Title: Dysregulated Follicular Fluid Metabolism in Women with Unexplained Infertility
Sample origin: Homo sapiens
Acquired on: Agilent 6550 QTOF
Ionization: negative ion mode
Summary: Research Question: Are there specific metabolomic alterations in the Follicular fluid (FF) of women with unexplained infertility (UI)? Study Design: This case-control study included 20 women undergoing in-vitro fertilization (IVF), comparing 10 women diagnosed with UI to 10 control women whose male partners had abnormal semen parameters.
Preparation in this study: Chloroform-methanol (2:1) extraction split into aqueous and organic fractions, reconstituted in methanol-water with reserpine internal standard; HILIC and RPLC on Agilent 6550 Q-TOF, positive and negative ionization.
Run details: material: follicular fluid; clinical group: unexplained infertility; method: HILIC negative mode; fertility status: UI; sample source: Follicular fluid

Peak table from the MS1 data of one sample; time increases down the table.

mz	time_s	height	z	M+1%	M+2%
228.9908	740	2.1e3	-	-	-
268.9956	740	1.9e3	-	-	-
245.0034	740	1.3e3	-	-	-
326.9936	742	2.1e3	-	-	-
125.0232	742	2.0e3	-	-	-
278.9981	742	1.2e3	-	-	-
215.0559	742	1.1e3	-	-	-
216.0868	743	1.8e3	-	-	-
257.0027	743	1.4e3	-	-	-
164.9977	743	1.3e3	-	-	-
273.1086	743	1.1e3	-	-	-
226.9948	744	2.4e3	-	-	-
274.9954	744	1.9e3	-	-	-
244.9848	744	1.9e3	-	-	-
240.9939	744	1.7e3	-	-	-
233.0033	744	1.3e3	-	-	-
242.9867	747	4.6e3	-	-	-
350.0424	747	1.8e3	-	-	-
324.9960	747	1.6e3	-	-	-
330.9997	747	1.5e3	-	-	-
383.0063	747	1.4e3	-	-	-
310.9940	747	1.2e3	-	-	-
181.0097	747	1.1e3	-	-	-
448.0087	748	9.4e3	1	27	12
373.0824	748	3.4e3	-	-	-
384.1555	748	2.2e3	-	-	-
350.0394	748	1.9e3	-	-	-
368.0499	748	1.5e3	-	-	-
166.9938	748	1.4e3	-	-	-
448.0603	748	1.2e3	-	-	-
187.0050	749	7.0e3	-	-	-
218.9964	749	1.6e3	-	-	-
196.9964	749	1.5e3	-	-	-
401.0042	750	1.6e3	-	-	-
336.9957	750	1.6e3	-	-	-
371.0078	750	1.4e3	-	-	-
321.0041	750	1.3e3	-	-	-
365.0054	750	1.3e3	-	-	-
395.0116	750	1.3e3	-	-	-
361.0064	750	1.1e3	-	-	-
